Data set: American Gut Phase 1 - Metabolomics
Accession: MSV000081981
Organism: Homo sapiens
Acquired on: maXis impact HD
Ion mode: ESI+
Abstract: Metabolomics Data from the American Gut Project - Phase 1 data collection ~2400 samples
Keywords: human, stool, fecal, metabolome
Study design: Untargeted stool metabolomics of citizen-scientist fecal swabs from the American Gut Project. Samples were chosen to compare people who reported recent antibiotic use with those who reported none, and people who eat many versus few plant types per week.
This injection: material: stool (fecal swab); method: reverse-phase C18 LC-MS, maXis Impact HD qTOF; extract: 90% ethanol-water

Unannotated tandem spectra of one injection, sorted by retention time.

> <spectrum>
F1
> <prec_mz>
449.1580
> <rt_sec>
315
| m/z (Th) | Rel. Int. |
| ----- | ----- |
| 184.9989 | 16 |
| 215.0554 | 15 |
| 216.9182 | 18 |
| 279.0841 | 16 |
| 383.0972 | 34 |
| 385.1159 | 27 |
| 403.1292 | 34 |
| 405.1675 | 48 |
| 421.1335 | 45 |
| 426.1369 | 77 |
| 427.1380 | 20 |
| 428.1336 | 22 |
| 444.1488 | 100 |
| 447.2891 | 22 |

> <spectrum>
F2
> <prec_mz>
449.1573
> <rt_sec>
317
| m/z (Th) | Rel. Int. |
| ----- | ----- |
| 218.0329 | 10 |
| 249.1965 | 10 |
| 351.0702 | 10 |
| 381.0803 | 14 |
| 383.0954 | 28 |
| 404.1245 | 11 |
| 405.1659 | 10 |
| 421.1310 | 51 |
| 422.1404 | 11 |
| 426.1403 | 92 |
| 428.1695 | 9 |
| 444.1541 | 100 |
| 446.1863 | 12 |
| 447.2910 | 16 |

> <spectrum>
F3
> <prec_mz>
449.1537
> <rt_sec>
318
| m/z (Th) | Rel. Int. |
| ----- | ----- |
| 363.0713 | 17 |
| 365.0824 | 19 |
| 367.1035 | 26 |
| 375.0941 | 17 |
| 383.0984 | 38 |
| 385.1172 | 19 |
| 403.1272 | 34 |
| 405.1649 | 23 |
| 421.1372 | 57 |
| 422.1339 | 32 |
| 426.1381 | 100 |
| 427.1443 | 28 |
| 428.1630 | 22 |
| 444.1499 | 85 |

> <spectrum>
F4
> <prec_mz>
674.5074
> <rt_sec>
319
| m/z (Th) | Rel. Int. |
| ----- | ----- |
| 99.0808 | 53 |
| 115.9603 | 47 |
| 117.0824 | 45 |
| 197.1400 | 66 |
| 251.8125 | 45 |
| 357.1445 | 48 |
| 480.9026 | 57 |
| 501.0975 | 53 |
| 606.6243 | 52 |
| 611.1001 | 57 |
| 651.3872 | 57 |
| 657.4774 | 90 |
| 658.4796 | 55 |
| 674.5137 | 100 |

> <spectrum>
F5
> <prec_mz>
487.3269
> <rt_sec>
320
| m/z (Th) | Rel. Int. |
| ----- | ----- |
| 168.9969 | 14 |
| 180.0770 | 13 |
| 363.0692 | 13 |
| 385.1102 | 15 |
| 403.1239 | 37 |
| 419.1463 | 13 |
| 421.1400 | 50 |
| 422.1226 | 15 |
| 426.1462 | 49 |
| 437.1502 | 12 |
| 442.1457 | 14 |
| 444.1440 | 12 |
| 449.1474 | 18 |
| 487.3220 | 100 |

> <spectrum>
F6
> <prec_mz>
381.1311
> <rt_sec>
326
| m/z (Th) | Rel. Int. |
| ----- | ----- |
| 85.0284 | 8 |
| 117.0728 | 9 |
| 163.1420 | 6 |
| 185.0268 | 5 |
| 209.0490 | 6 |
| 212.9147 | 5 |
| 229.0039 | 6 |
| 243.9373 | 7 |
| 252.8717 | 5 |
| 261.1675 | 5 |
| 339.2168 | 6 |
| 357.1968 | 4 |
| 379.2880 | 6 |
| 381.1313 | 100 |

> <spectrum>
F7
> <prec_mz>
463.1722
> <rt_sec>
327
| m/z (Th) | Rel. Int. |
| ----- | ----- |
| 397.1165 | 20 |
| 398.1267 | 13 |
| 419.1684 | 12 |
| 420.1900 | 15 |
| 422.1482 | 21 |
| 435.1490 | 18 |
| 436.1451 | 12 |
| 440.1559 | 100 |
| 441.1493 | 20 |
| 442.1523 | 11 |
| 442.1881 | 11 |
| 458.1667 | 61 |
| 459.1627 | 20 |
| 460.1653 | 18 |

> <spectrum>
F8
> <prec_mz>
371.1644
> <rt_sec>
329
| m/z (Th) | Rel. Int. |
| ----- | ----- |
| 102.0570 | 13 |
| 175.1526 | 9 |
| 178.9779 | 8 |
| 261.2155 | 7 |
| 265.2159 | 11 |
| 308.7452 | 12 |
| 308.9935 | 18 |
| 313.1912 | 8 |
| 318.9969 | 7 |
| 325.1988 | 11 |
| 332.9949 | 7 |
| 353.2187 | 11 |
| 354.2164 | 8 |
| 371.1646 | 100 |

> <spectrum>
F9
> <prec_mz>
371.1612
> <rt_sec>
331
| m/z (Th) | Rel. Int. |
| ----- | ----- |
| 98.9738 | 7 |
| 109.1035 | 9 |
| 129.9405 | 7 |
| 209.9784 | 8 |
| 247.9385 | 15 |
| 254.9287 | 7 |
| 265.2182 | 10 |
| 324.0562 | 10 |
| 338.9952 | 16 |
| 348.7130 | 11 |
| 351.9672 | 7 |
| 355.2144 | 7 |
| 369.2523 | 7 |
| 371.1626 | 100 |

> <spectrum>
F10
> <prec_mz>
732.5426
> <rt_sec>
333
| m/z (Th) | Rel. Int. |
| ----- | ----- |
| 116.0840 | 21 |
| 117.0905 | 28 |
| 259.0163 | 13 |
| 291.2169 | 19 |
| 358.1504 | 13 |
| 419.1833 | 24 |
| 482.0393 | 12 |
| 563.5134 | 12 |
| 569.8250 | 18 |
| 672.2740 | 17 |
| 675.3289 | 12 |
| 696.2392 | 12 |
| 716.5179 | 18 |
| 732.5513 | 100 |

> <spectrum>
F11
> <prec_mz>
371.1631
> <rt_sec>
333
| m/z (Th) | Rel. Int. |
| ----- | ----- |
| 109.1023 | 8 |
| 139.0297 | 8 |
| 193.1582 | 6 |
| 227.0371 | 11 |
| 229.9179 | 7 |
| 246.1363 | 6 |
| 277.0040 | 12 |
| 322.8421 | 12 |
| 349.1166 | 7 |
| 371.1657 | 100 |

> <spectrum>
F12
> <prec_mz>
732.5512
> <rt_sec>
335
| m/z (Th) | Rel. Int. |
| ----- | ----- |
| 115.9589 | 18 |
| 159.1176 | 18 |
| 175.1304 | 29 |
| 233.1689 | 19 |
| 291.2194 | 29 |
| 369.1564 | 17 |
| 409.1606 | 19 |
| 419.1729 | 19 |
| 575.6902 | 21 |
| 640.0457 | 17 |
| 640.2384 | 18 |
| 716.5384 | 19 |
| 729.3594 | 18 |
| 732.5555 | 100 |

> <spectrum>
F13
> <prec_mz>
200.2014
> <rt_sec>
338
| m/z (Th) | Rel. Int. |
| ----- | ----- |
| 88.0790 | 10 |
| 128.9553 | 8 |
| 141.9353 | 7 |
| 176.0101 | 7 |
| 176.9679 | 15 |
| 182.9624 | 6 |
| 200.2027 | 100 |

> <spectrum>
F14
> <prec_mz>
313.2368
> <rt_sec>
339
| m/z (Th) | Rel. Int. |
| ----- | ----- |
| 123.1159 | 5 |
| 129.0710 | 4 |
| 137.0939 | 5 |
| 138.9630 | 5 |
| 142.1359 | 10 |
| 158.9884 | 4 |
| 187.1129 | 11 |
| 200.9520 | 5 |
| 227.2072 | 5 |
| 254.1801 | 7 |
| 267.2286 | 6 |
| 293.2276 | 6 |
| 311.2086 | 5 |
| 313.2344 | 100 |

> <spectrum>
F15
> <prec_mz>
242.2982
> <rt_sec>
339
| m/z (Th) | Rel. Int. |
| ----- | ----- |
| 85.0996 | 100 |
| 99.1162 | 50 |
| 131.9735 | 48 |
| 167.0886 | 62 |
| 178.1648 | 31 |
| 186.0552 | 50 |
| 192.9652 | 50 |
| 215.0639 | 46 |
| 223.2042 | 63 |
| 225.1198 | 40 |
| 225.1369 | 40 |

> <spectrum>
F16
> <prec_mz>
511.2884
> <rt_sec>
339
| m/z (Th) | Rel. Int. |
| ----- | ----- |
| 81.0935 | 9 |
| 89.0606 | 16 |
| 199.1709 | 9 |
| 237.1653 | 8 |
| 286.2687 | 9 |
| 294.0926 | 8 |
| 391.2290 | 13 |
| 444.1454 | 8 |
| 451.2136 | 8 |
| 453.2739 | 10 |
| 485.2076 | 8 |
| 509.2364 | 19 |
| 509.2833 | 19 |
| 511.2915 | 100 |

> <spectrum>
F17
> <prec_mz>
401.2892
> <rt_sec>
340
| m/z (Th) | Rel. Int. |
| ----- | ----- |
| 113.9638 | 7 |
| 115.9589 | 13 |
| 133.9689 | 10 |
| 145.0555 | 6 |
| 299.1721 | 8 |
| 346.8213 | 6 |
| 356.9984 | 5 |
| 358.0031 | 6 |
| 366.9814 | 7 |
| 377.0018 | 19 |
| 378.0038 | 9 |
| 380.0662 | 6 |
| 395.0302 | 7 |
| 401.2913 | 100 |

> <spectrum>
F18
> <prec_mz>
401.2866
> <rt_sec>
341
| m/z (Th) | Rel. Int. |
| ----- | ----- |
| 115.9612 | 9 |
| 133.9662 | 9 |
| 247.9236 | 6 |
| 267.9407 | 6 |
| 287.9491 | 5 |
| 316.9856 | 5 |
| 323.9945 | 6 |
| 367.0021 | 15 |
| 374.9751 | 7 |
| 385.3456 | 6 |
| 387.0112 | 8 |
| 399.1861 | 8 |
| 399.2618 | 9 |
| 401.2869 | 100 |

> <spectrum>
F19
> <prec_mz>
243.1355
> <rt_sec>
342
| m/z (Th) | Rel. Int. |
| ----- | ----- |
| 85.1000 | 17 |
| 109.0268 | 24 |
| 123.1153 | 19 |
| 124.9563 | 24 |
| 189.1801 | 15 |
| 195.1325 | 18 |
| 219.8619 | 15 |
| 225.0967 | 16 |
| 243.1379 | 100 |

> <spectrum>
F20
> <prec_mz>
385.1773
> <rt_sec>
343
| m/z (Th) | Rel. Int. |
| ----- | ----- |
| 86.0082 | 6 |
| 91.0463 | 8 |
| 95.0860 | 10 |
| 169.1016 | 10 |
| 172.1311 | 10 |
| 185.0325 | 6 |
| 197.1054 | 6 |
| 197.1902 | 7 |
| 207.0533 | 5 |
| 214.0555 | 6 |
| 241.9662 | 6 |
| 278.0104 | 7 |
| 322.0769 | 10 |
| 385.1807 | 100 |

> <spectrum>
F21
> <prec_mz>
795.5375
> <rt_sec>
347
| m/z (Th) | Rel. Int. |
| ----- | ----- |
| 101.0975 | 10 |
| 118.9931 | 8 |
| 157.9665 | 10 |
| 252.1190 | 9 |
| 299.2523 | 9 |
| 300.0285 | 9 |
| 388.6630 | 8 |
| 435.2179 | 9 |
| 566.9681 | 12 |
| 614.3014 | 10 |
| 634.3594 | 8 |
| 703.2418 | 9 |
| 733.3104 | 9 |
| 795.5446 | 100 |

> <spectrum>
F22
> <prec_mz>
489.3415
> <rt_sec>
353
| m/z (Th) | Rel. Int. |
| ----- | ----- |
| 125.0088 | 2 |
| 132.1005 | 2 |
| 158.9601 | 1 |
| 191.1779 | 2 |
| 241.0198 | 2 |
| 245.1590 | 2 |
| 257.1427 | 1 |
| 328.2133 | 2 |
| 365.1519 | 2 |
| 401.1708 | 4 |
| 420.1813 | 3 |
| 424.1885 | 2 |
| 466.4539 | 2 |
| 489.3393 | 100 |

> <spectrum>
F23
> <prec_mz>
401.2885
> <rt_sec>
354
| m/z (Th) | Rel. Int. |
| ----- | ----- |
| 115.9601 | 7 |
| 133.0629 | 2 |
| 133.9713 | 3 |
| 247.9398 | 3 |
| 251.1957 | 2 |
| 296.2930 | 2 |
| 326.9931 | 3 |
| 336.9871 | 3 |
| 346.9897 | 2 |
| 353.9391 | 2 |
| 357.0010 | 6 |
| 367.0015 | 12 |
| 397.9695 | 2 |
| 401.2866 | 100 |

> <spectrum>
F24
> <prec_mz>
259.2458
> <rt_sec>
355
| m/z (Th) | Rel. Int. |
| ----- | ----- |
| 212.2377 | 13 |
| 230.2109 | 4 |
| 230.2466 | 100 |
| 231.2518 | 9 |
| 232.2576 | 6 |
| 240.2320 | 40 |
| 241.2341 | 10 |
| 259.2449 | 69 |

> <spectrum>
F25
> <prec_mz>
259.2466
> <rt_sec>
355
| m/z (Th) | Rel. Int. |
| ----- | ----- |
| 230.2491 | 100 |
| 231.2517 | 8 |
| 232.2536 | 5 |
| 240.2329 | 20 |
| 241.2385 | 6 |
| 248.0178 | 5 |
| 259.2427 | 45 |

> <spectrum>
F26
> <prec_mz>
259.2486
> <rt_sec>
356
| m/z (Th) | Rel. Int. |
| ----- | ----- |
| 87.0630 | 4 |
| 106.9827 | 4 |
| 208.9942 | 6 |
| 212.2369 | 21 |
| 229.9323 | 7 |
| 230.2493 | 100 |
| 231.2541 | 34 |
| 240.2326 | 30 |

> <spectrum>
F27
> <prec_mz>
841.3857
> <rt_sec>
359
| m/z (Th) | Rel. Int. |
| ----- | ----- |
| 204.0157 | 9 |
| 205.0264 | 11 |
| 253.0933 | 9 |
| 341.2340 | 9 |
| 495.0443 | 9 |
| 541.2665 | 12 |
| 543.3375 | 10 |
| 721.3516 | 19 |
| 737.0085 | 10 |
| 780.3900 | 10 |
| 781.3682 | 36 |
| 835.0258 | 10 |
| 839.4200 | 21 |
| 841.3925 | 100 |

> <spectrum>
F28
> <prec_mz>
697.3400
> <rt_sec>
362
| m/z (Th) | Rel. Int. |
| ----- | ----- |
| 189.1549 | 6 |
| 215.1198 | 6 |
| 295.2492 | 7 |
| 456.2562 | 6 |
| 457.2670 | 7 |
| 498.3162 | 6 |
| 517.2888 | 9 |
| 582.0014 | 6 |
| 635.3366 | 12 |
| 636.3449 | 6 |
| 637.3226 | 12 |
| 638.3196 | 20 |
| 695.3604 | 39 |
| 697.3483 | 100 |

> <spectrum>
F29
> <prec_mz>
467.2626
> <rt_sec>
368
| m/z (Th) | Rel. Int. |
| ----- | ----- |
| 113.8500 | 8 |
| 202.0792 | 5 |
| 210.1105 | 7 |
| 223.1731 | 6 |
| 264.8844 | 5 |
| 267.2203 | 7 |
| 310.9919 | 5 |
| 347.2220 | 14 |
| 353.1624 | 7 |
| 385.1783 | 9 |
| 407.2394 | 23 |
| 408.2441 | 7 |
| 464.3085 | 9 |
| 467.2652 | 100 |

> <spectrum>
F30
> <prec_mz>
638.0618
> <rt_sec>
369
| m/z (Th) | Rel. Int. |
| ----- | ----- |
| 85.1016 | 49 |
| 89.0587 | 59 |
| 124.0817 | 36 |
| 131.0749 | 28 |
| 133.0860 | 38 |
| 144.0762 | 36 |
| 166.0902 | 38 |
| 177.1131 | 56 |
| 188.1033 | 29 |
| 210.1121 | 36 |
| 221.1381 | 31 |
| 247.2089 | 41 |
| 291.2340 | 56 |
| 638.0661 | 100 |
